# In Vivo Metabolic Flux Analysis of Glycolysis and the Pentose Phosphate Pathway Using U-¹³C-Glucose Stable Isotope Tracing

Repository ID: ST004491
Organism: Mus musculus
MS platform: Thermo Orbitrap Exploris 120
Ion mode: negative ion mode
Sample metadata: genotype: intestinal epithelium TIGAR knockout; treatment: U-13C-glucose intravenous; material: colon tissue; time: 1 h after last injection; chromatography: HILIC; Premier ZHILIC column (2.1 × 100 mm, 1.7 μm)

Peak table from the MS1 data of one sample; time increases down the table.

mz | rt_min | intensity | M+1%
806.9971 | 5.82 | 5.0e5 | 25
178.8843 | 5.82 | 5.0e5 | -
480.9722 | 5.82 | 4.7e5 | 11
407.0082 | 5.82 | 4.0e5 | -
440.9509 | 5.82 | 3.6e5 | 16
408.0117 | 5.82 | 3.3e5 | 41
158.9391 | 5.82 | 2.5e5 | -
194.9058 | 5.83 | 1.6e6 | -
89.0244 | 5.83 | 1.2e6 | -
96.9601 | 5.83 | 4.6e5 | -
319.0436 | 5.83 | 3.7e5 | 35
788.0350 | 5.83 | 2.9e5 | 23
272.8832 | 5.83 | 2.3e5 | -
268.9160 | 5.83 | 1.3e6 | 10
168.9909 | 5.83 | 1.1e6 | 14
766.0528 | 5.83 | 6.7e5 | 33
189.0516 | 5.83 | 6.0e5 | 14
271.9261 | 5.83 | 3.6e5 | 13
195.9058 | 5.83 | 2.5e5 | 15
725.1087 | 5.84 | 8.7e5 | 38
87.0087 | 5.84 | 6.5e5 | -
172.0008 | 5.84 | 4.4e5 | -
417.0345 | 5.84 | 3.4e5 | 23
209.0303 | 5.84 | 3.0e5 | -
747.0908 | 5.84 | 2.8e5 | 31
367.0674 | 5.84 | 2.8e5 | 16
112.0517 | 5.84 | 9.0e5 | -
482.0096 | 5.84 | 5.9e5 | 16
384.0326 | 5.84 | 5.8e5 | 14
461.9760 | 5.84 | 3.3e5 | 13
457.1006 | 5.84 | 2.8e5 | 20
363.0477 | 5.84 | 2.1e5 | -
165.0405 | 5.85 | 1.2e6 | 7
189.0517 | 5.85 | 7.4e5 | 12
435.1191 | 5.85 | 6.5e5 | 27
400.0065 | 5.85 | 2.6e5 | -
365.0606 | 5.85 | 2.6e5 | -
366.0641 | 5.85 | 2.1e5 | -
421.0657 | 5.85 | 2.9e5 | 20
301.9659 | 5.85 | 2.1e5 | -
141.0169 | 5.86 | 4.7e5 | -
203.0673 | 5.86 | 2.1e5 | -
545.1168 | 5.86 | 3.4e5 | 16
87.0361 | 5.86 | 2.7e5 | -
565.0478 | 5.87 | 4.0e5 | 15
134.0472 | 5.87 | 3.7e5 | -
130.0227 | 5.87 | 1.5e6 | -
71.0139 | 5.87 | 1.4e6 | -
179.0561 | 5.87 | 4.6e5 | 10
387.1174 | 5.87 | 1.8e6 | 13
86.0328 | 5.87 | 1.4e6 | -
131.0261 | 5.87 | 6.0e5 | -
141.0169 | 5.87 | 5.4e5 | -
221.0601 | 5.87 | 2.4e5 | -
130.0227 | 5.88 | 1.4e6 | -
302.0647 | 5.88 | 2.6e5 | -
88.0404 | 5.89 | 3.4e5 | -
1012.2994 | 5.89 | 2.1e5 | -
71.0139 | 5.89 | 1.7e6 | -
116.0071 | 5.89 | 1.6e6 | -
86.0328 | 5.89 | 6.2e5 | -
829.2342 | 5.89 | 5.1e5 | 23
132.0303 | 5.89 | 4.2e5 | -
89.0244 | 5.90 | 1.2e6 | -
608.2120 | 5.90 | 1.1e6 | 22
791.2781 | 5.90 | 7.9e5 | 27
280.0356 | 5.90 | 5.3e5 | -
630.1940 | 5.90 | 4.6e5 | 18
813.2604 | 5.90 | 2.6e5 | 31
744.1454 | 5.90 | 2.3e5 | 17
122.9853 | 5.90 | 2.2e5 | -
96.9696 | 5.90 | 1.7e6 | -
87.0087 | 5.90 | 6.7e5 | -
165.0405 | 5.91 | 9.5e5 | -
646.1682 | 5.91 | 7.4e5 | -
71.0139 | 5.91 | 2.0e6 | -
306.0766 | 5.91 | 1.7e6 | 15
89.0244 | 5.91 | 1.2e6 | -
203.1037 | 5.93 | 4.5e5 | 9
236.9880 | 5.93 | 3.8e5 | -
165.0405 | 5.93 | 1.2e6 | -
147.0299 | 5.93 | 3.4e5 | -
173.0092 | 5.94 | 7.5e5 | -
536.0688 | 5.94 | 5.0e5 | 27
193.0264 | 5.94 | 4.4e5 | 21
98.9559 | 5.94 | 3.5e5 | -
165.0405 | 5.95 | 1.2e6 | -
294.9934 | 5.95 | 3.5e5 | -
313.0040 | 5.95 | 3.3e5 | -
196.8948 | 5.95 | 3.3e5 | -
134.8947 | 5.95 | 4.3e5 | -
280.0261 | 5.95 | 3.0e5 | -
98.9643 | 5.95 | 2.8e5 | -
174.9374 | 5.96 | 2.0e6 | -
561.0591 | 5.96 | 2.1e5 | -
259.8394 | 5.96 | 1.2e6 | -
377.9935 | 5.96 | 1.1e6 | 6
216.9094 | 5.96 | 6.8e5 | -
156.9269 | 5.96 | 2.5e5 | -
236.8837 | 5.96 | 2.3e5 | -
232.8833 | 5.96 | 2.2e5 | -
196.9233 | 5.96 | 1.2e6 | -
176.9169 | 5.96 | 2.9e5 | -
195.9268 | 5.96 | 2.3e5 | -
295.8936 | 5.96 | 2.1e5 | -
116.9286 | 5.97 | 1.2e6 | -
97.9595 | 5.97 | 4.7e5 | -
540.0557 | 5.97 | 3.5e5 | 29
196.9316 | 5.97 | 2.4e5 | -
79.9573 | 5.97 | 2.1e5 | -
196.8853 | 5.97 | 1.3e6 | -
787.0215 | 5.97 | 3.6e5 | -
260.0258 | 5.98 | 8.6e5 | -
265.0426 | 5.98 | 6.6e5 | -
625.9372 | 5.98 | 3.9e5 | -
252.9148 | 5.98 | 3.0e5 | -
520.0555 | 5.98 | 2.3e5 | -
522.0622 | 5.98 | 2.2e5 | 37
872.1204 | 5.98 | 2.1e5 | -
711.0378 | 5.98 | 2.1e5 | -
689.0545 | 5.98 | 1.4e6 | 19
262.0325 | 5.98 | 8.6e5 | 21
261.0293 | 5.98 | 5.0e5 | -
519.0523 | 5.98 | 3.3e5 | -
231.1350 | 5.98 | 2.9e5 | -
361.9577 | 5.98 | 2.3e5 | 28
358.9477 | 5.99 | 1.2e6 | 19
359.9999 | 5.99 | 1.1e6 | 28
363.0099 | 5.99 | 1.1e6 | -
766.0181 | 5.99 | 3.3e5 | 40
364.9678 | 5.99 | 2.3e5 | -
187.9957 | 5.99 | 1.2e6 | -
282.9531 | 6.00 | 9.7e5 | -
147.0298 | 6.00 | 4.2e5 | -
118.9986 | 6.00 | 4.2e5 | -
445.0154 | 6.00 | 2.6e5 | -
417.0176 | 6.00 | 2.0e5 | -
244.9524 | 6.00 | 6.0e5 | -
209.0303 | 6.00 | 5.2e5 | -
525.4638 | 6.00 | 5.0e5 | 46
285.9632 | 6.00 | 3.0e5 | -
271.4640 | 6.00 | 2.8e5 | -
265.9730 | 6.00 | 2.7e5 | -
481.9421 | 6.00 | 2.2e5 | -
402.9949 | 6.01 | 1.9e6 | 14
87.0087 | 6.01 | 1.1e6 | -
329.0280 | 6.01 | 8.7e5 | -
262.9630 | 6.01 | 5.6e5 | -
135.0299 | 6.01 | 5.5e5 | -
179.0561 | 6.01 | 5.2e5 | -
158.9391 | 6.01 | 4.7e5 | -
117.0104 | 6.01 | 4.2e5 | -
136.0243 | 6.01 | 3.8e5 | -
226.9419 | 6.01 | 3.4e5 | -
284.9110 | 6.01 | 3.3e5 | -
608.9260 | 6.01 | 3.1e5 | -
422.0876 | 6.01 | 3.0e5 | -
1042.9424 | 6.01 | 2.9e5 | 154
561.1688 | 6.01 | 2.8e5 | -
169.9852 | 6.01 | 2.3e5 | -
196.0365 | 6.01 | 2.0e5 | -
603.9563 | 6.01 | 1.8e6 | 15
547.9446 | 6.01 | 1.7e6 | 14
562.9060 | 6.01 | 1.5e6 | 13
1034.9527 | 6.01 | 1.4e6 | -
173.0092 | 6.01 | 1.2e6 | -
71.0139 | 6.01 | 1.2e6 | -
126.4981 | 6.01 | 8.4e5 | -
235.9736 | 6.01 | 7.4e5 | -
158.9257 | 6.01 | 6.8e5 | -
523.9904 | 6.01 | 6.7e5 | 21
166.9751 | 6.01 | 6.7e5 | 18
243.0180 | 6.01 | 6.1e5 | 27
158.9234 | 6.01 | 5.9e5 | -
265.1479 | 6.01 | 4.6e5 | -
120.0316 | 6.01 | 2.6e5 | -
482.9402 | 6.01 | 2.4e5 | -
126.4964 | 6.01 | 2.4e5 | -
507.0115 | 6.01 | 2.2e5 | -
370.9787 | 6.01 | 2.0e5 | -
203.0866 | 6.01 | 1.7e6 | -
201.0710 | 6.01 | 1.1e6 | -
112.0517 | 6.01 | 9.6e5 | -
591.0847 | 6.01 | 6.8e5 | 46
583.9653 | 6.01 | 6.7e5 | -
146.0459 | 6.01 | 6.2e5 | -
561.9076 | 6.01 | 5.7e5 | -
605.9136 | 6.01 | 5.1e5 | -
593.0910 | 6.01 | 4.8e5 | -
594.0953 | 6.01 | 4.4e5 | -
534.4476 | 6.01 | 4.3e5 | 44
790.4458 | 6.01 | 4.0e5 | -
535.9483 | 6.01 | 3.8e5 | -
533.9479 | 6.01 | 3.1e5 | -
991.6909 | 6.01 | 2.8e5 | -
302.0518 | 6.01 | 2.6e5 | -
783.4586 | 6.01 | 2.3e5 | -
545.4320 | 6.01 | 2.2e5 | -
652.0460 | 6.01 | 2.1e5 | -
410.9139 | 6.02 | 1.4e6 | 12
